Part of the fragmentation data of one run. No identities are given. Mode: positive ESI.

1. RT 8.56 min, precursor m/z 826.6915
mz <- c(184.0729, 264.2681, 646.6456, 654.6136, 778.6085, 779.6103, 808.7011, 815.6981, 816.7013)
ab <- c(291, 21, 57, 99, 241, 21, 120, 1000, 90)

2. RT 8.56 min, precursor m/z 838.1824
mz <- c(654.6145, 655.6196, 778.6053, 779.6106, 838.1796)
ab <- c(659, 380, 1000, 822, 277)

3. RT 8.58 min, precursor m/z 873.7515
mz <- c(184.0730, 786.6013, 815.6989, 873.7391)
ab <- c(157, 39, 1000, 279)

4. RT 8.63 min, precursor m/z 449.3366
mz <- c(59.0634, 350.3442, 366.2034, 366.2540, 368.3395, 410.3353, 419.3379, 420.3395, 428.3357, 428.8368, 428.8474, 432.3315, 449.3401)
ab <- c(516, 25, 14, 14, 14, 26, 143, 15, 60, 46, 18, 15, 1000)

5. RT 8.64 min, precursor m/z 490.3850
mz <- c(55.0570, 83.0860, 100.1135, 391.2831, 395.2169, 407.1865, 407.2374, 455.3295, 473.3014, 490.3917)
ab <- c(28, 46, 575, 46, 17, 17, 79, 24, 18, 1000)

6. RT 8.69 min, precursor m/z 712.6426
mz <- c(74.0976, 88.1105, 369.3476, 383.3829, 621.6045, 621.6334, 663.5744, 712.6426)
ab <- c(168, 14, 48, 19, 7, 10, 7, 1000)

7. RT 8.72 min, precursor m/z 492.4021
mz <- c(88.1150, 100.1124, 101.1093, 102.1284, 149.0257, 251.0442, 307.1079, 363.1696, 369.0201, 411.0996, 419.2382, 475.1809, 475.2931, 492.4034)
ab <- c(35, 31, 81, 1000, 31, 69, 134, 374, 25, 63, 189, 24, 421, 671)

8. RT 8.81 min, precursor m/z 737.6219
mz <- c(59.0640, 88.1134, 284.2943, 370.3504, 411.3356, 432.2868, 579.5341, 620.6335, 632.6254, 632.6403, 638.6452, 684.5499, 702.5690, 713.5615)
ab <- c(77, 166, 65, 78, 69, 164, 190, 516, 108, 207, 1000, 71, 78, 107)

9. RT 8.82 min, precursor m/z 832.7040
mz <- c(184.0735, 185.0755, 397.3815, 519.4391, 521.4535, 533.4210, 535.4328, 615.4968, 649.5197, 773.5075, 797.6620, 815.6544, 815.6884, 832.7003)
ab <- c(55, 21, 145, 27, 94, 68, 29, 77, 60, 105, 57, 27, 40, 1000)

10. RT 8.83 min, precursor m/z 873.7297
mz <- c(59.0649, 184.0721, 688.6354, 690.5822, 713.5726, 714.5637, 778.6196, 786.5949, 814.5822, 815.6961, 824.6946, 837.6838, 838.6999, 873.7247)
ab <- c(28, 206, 49, 30, 28, 24, 25, 660, 105, 517, 29, 34, 23, 1000)

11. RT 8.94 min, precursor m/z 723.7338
mz <- c(74.0985, 88.1140, 264.2675, 282.2755, 369.3566, 517.4342, 523.4406, 614.6108, 618.6062, 625.5191, 632.6322, 650.6438, 723.7328)
ab <- c(196, 15, 86, 19, 18, 17, 28, 46, 13, 13, 619, 247, 1000)

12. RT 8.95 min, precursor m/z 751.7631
mz <- c(88.1130, 101.1092, 102.1297, 264.2704, 614.6218, 632.6255, 633.6254, 633.6476, 634.6408, 650.6512, 652.6554, 710.3824, 711.3795, 751.7614)
ab <- c(84, 42, 367, 49, 28, 122, 38, 29, 269, 43, 122, 430, 48, 1000)

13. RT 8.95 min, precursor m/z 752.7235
mz <- c(74.0985, 88.1128, 102.1289, 361.2735, 389.3067, 495.4455, 521.4552, 633.6302, 635.6394, 650.6340, 651.6499, 711.3749, 717.6154, 734.6949)
ab <- c(30, 111, 140, 45, 41, 44, 113, 112, 79, 30, 33, 1000, 63, 32)

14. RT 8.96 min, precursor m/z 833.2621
mz <- c(221.0850, 281.0533, 282.0520, 341.0156, 355.0693, 356.0695, 415.0386, 416.0359, 429.0945, 430.0876, 504.1042, 578.1213, 650.5210, 774.5502)
ab <- c(169, 329, 216, 154, 1000, 675, 91, 143, 108, 134, 177, 105, 156, 105)

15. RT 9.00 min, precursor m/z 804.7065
mz <- c(88.1130, 184.0727, 185.0754, 413.2659, 414.2686, 493.4221, 521.4558, 545.4559, 601.5236, 621.4856, 745.4765, 746.6090, 787.6348, 804.6981)
ab <- c(172, 31, 8, 52, 58, 33, 10, 13, 14, 31, 35, 6, 9, 1000)

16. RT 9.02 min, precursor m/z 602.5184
mz <- c(88.0802, 88.1137, 415.2698, 417.2740, 537.2510, 567.4154, 585.4562, 602.5172)
ab <- c(18, 474, 32, 40, 27, 37, 38, 1000)

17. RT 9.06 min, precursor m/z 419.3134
mz <- c(71.0890, 84.0845, 88.1124, 127.0867, 127.1462, 149.0236, 275.1671, 366.2996, 384.3106, 384.3380, 419.3082)
ab <- c(218, 42, 85, 17, 238, 721, 150, 116, 89, 177, 1000)

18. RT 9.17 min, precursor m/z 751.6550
mz <- c(59.0635, 88.1140, 89.1170, 361.2802, 710.3731, 710.3951, 716.5914, 734.6821, 751.6547)
ab <- c(107, 47, 7, 6, 7, 7, 6, 5, 1000)

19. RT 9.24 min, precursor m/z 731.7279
mz <- c(74.0983, 184.0739, 264.2727, 619.5243, 713.7198, 714.5873, 714.6450, 729.2748, 731.7243)
ab <- c(253, 111, 8, 7, 7, 12, 5, 14, 1000)

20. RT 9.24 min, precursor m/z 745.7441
mz <- c(88.0772, 88.1134, 184.0719, 745.7402)
ab <- c(62, 606, 19, 1000)

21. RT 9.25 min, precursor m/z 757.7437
mz <- c(55.0566, 83.0869, 100.1130, 184.0718, 337.2403, 338.2455, 697.5865, 757.7433)
ab <- c(6, 14, 290, 7, 35, 32, 92, 1000)

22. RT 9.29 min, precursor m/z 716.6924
mz <- c(59.0633, 88.1122, 369.3490, 370.3520, 412.3666, 575.5027, 601.5206, 609.2777, 616.1695, 629.5949, 681.6237, 699.4764, 699.5147, 716.6910)
ab <- c(139, 40, 12, 11, 9, 15, 85, 8, 16, 20, 17, 10, 14, 1000)

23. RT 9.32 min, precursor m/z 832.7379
mz <- c(88.1132, 184.0724, 519.4402, 521.4551, 533.4191, 601.5198, 603.5362, 615.4977, 649.5142, 773.5072, 815.6768, 832.7300)
ab <- c(231, 19, 5, 235, 6, 9, 5, 6, 9, 11, 41, 1000)

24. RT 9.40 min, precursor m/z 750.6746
mz <- c(88.1133, 451.3813, 453.3928, 467.4109, 477.3926, 493.4265, 505.4262, 519.4351, 533.4538, 561.4832, 575.4979, 589.5176, 732.7283, 750.6729)
ab <- c(194, 7, 18, 7, 7, 20, 11, 6, 19, 7, 8, 8, 7, 1000)

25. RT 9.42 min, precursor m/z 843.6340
mz <- c(184.0730, 501.3587, 522.5233, 529.3829, 539.4086, 557.4196, 645.4944, 717.6089, 756.5516, 785.5891, 808.7611, 825.7149, 826.7599, 841.0377)
ab <- c(1000, 41, 44, 71, 40, 128, 44, 51, 55, 36, 80, 58, 79, 39)

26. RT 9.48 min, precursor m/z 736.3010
mz <- c(178.9970, 184.0712, 185.0786, 186.0835, 431.2660, 439.3810, 439.4440, 463.3772, 519.4360, 521.4499, 575.4946, 611.2484, 701.5792, 719.5789)
ab <- c(32, 185, 109, 60, 50, 685, 51, 52, 1000, 37, 77, 79, 373, 32)

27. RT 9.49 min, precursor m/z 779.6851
mz <- c(59.0639, 221.0479, 222.0484, 462.2960, 473.3308, 474.3324, 726.6068, 744.6245, 762.6297, 779.6865)
ab <- c(124, 12, 9, 6, 13, 22, 9, 109, 13, 1000)

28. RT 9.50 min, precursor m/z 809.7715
mz <- c(88.1134, 89.1164, 184.0724, 559.4366, 577.5068, 626.5154, 626.5819, 750.5199, 750.5740, 758.5932, 807.1415)
ab <- c(1000, 126, 69, 22, 20, 66, 74, 100, 156, 21, 25)

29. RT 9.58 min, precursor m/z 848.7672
mz <- c(74.0987, 100.1141, 101.1095, 102.1286, 184.0734, 575.5068, 760.5774, 760.6030, 761.5880, 831.7811, 848.7595)
ab <- c(37, 15, 19, 138, 81, 19, 27, 21, 299, 15, 1000)

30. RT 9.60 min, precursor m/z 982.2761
mz <- c(221.0821, 281.0497, 341.0197, 355.0695, 356.0696, 429.0891, 430.0918, 431.0805, 503.1077, 504.1092, 897.6879, 964.7300, 965.7273, 982.2758)
ab <- c(22, 38, 26, 46, 23, 49, 23, 26, 43, 22, 46, 121, 159, 1000)

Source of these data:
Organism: Homo sapiens
Study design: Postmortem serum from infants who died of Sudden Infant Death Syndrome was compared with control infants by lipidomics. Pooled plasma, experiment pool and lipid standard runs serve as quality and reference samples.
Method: positive mode
Clinical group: Sudden Infant Death Syndrome
Material: postmortem serum
Project: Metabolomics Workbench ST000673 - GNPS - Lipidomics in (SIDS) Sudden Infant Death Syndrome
